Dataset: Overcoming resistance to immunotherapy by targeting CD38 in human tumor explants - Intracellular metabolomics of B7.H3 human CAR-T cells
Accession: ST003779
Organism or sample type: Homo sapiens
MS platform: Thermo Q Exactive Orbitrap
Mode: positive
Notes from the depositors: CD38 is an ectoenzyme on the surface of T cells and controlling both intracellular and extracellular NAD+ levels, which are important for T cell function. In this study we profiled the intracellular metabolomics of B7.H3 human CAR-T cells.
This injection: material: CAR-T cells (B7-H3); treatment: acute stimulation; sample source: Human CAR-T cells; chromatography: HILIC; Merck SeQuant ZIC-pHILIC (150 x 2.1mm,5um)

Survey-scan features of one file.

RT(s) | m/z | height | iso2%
849 | 157.109 | 4.6e5 | -
849 | 127.098 | 4.6e5 | -
849 | 172.108 | 4.5e5 | -
850 | 184.130 | 1.6e6 | -
850 | 175.130 | 8.2e5 | -
850 | 116.082 | 4.5e5 | -
850 | 386.207 | 3.3e5 | -
850 | 175.183 | 3.2e5 | -
852 | 175.112 | 1.5e6 | -
852 | 112.087 | 1.2e6 | -
852 | 185.120 | 7.6e5 | -
853 | 710.222 | 4.5e5 | -
854 | 104.071 | 1.6e6 | -
854 | 710.079 | 3.5e5 | -
855 | 70.065 | 3.4e5 | -
858 | 304.900 | 3.1e5 | -
863 | 120.095 | 5.0e5 | -
867 | 229.130 | 6.3e5 | -
874 | 189.135 | 1.3e6 | -
875 | 202.119 | 2.9e6 | -
876 | 156.077 | 6.9e5 | -
884 | 235.093 | 1.3e6 | -
885 | 204.098 | 3.2e5 | -
897 | 129.066 | 6.0e5 | -
903 | 147.077 | 1.3e6 | -
905 | 203.103 | 7.4e5 | -
907 | 221.114 | 9.4e5 | -
919 | 104.071 | 2.9e6 | -
921 | 172.134 | 2.7e6 | -
924 | 262.889 | 4.9e5 | -
925 | 257.933 | 9.7e5 | -
925 | 284.870 | 3.2e5 | -
930 | 166.071 | 5.8e5 | -
959 | 153.114 | 4.1e5 | -
967 | 236.124 | 3.6e5 | -
976 | 322.910 | 3.6e5 | 13
988 | 176.103 | 1.9e6 | -
990 | 128.954 | 1.7e6 | -
1006 | 128.954 | 2.2e6 | -
1010 | 128.954 | 2.3e6 | -
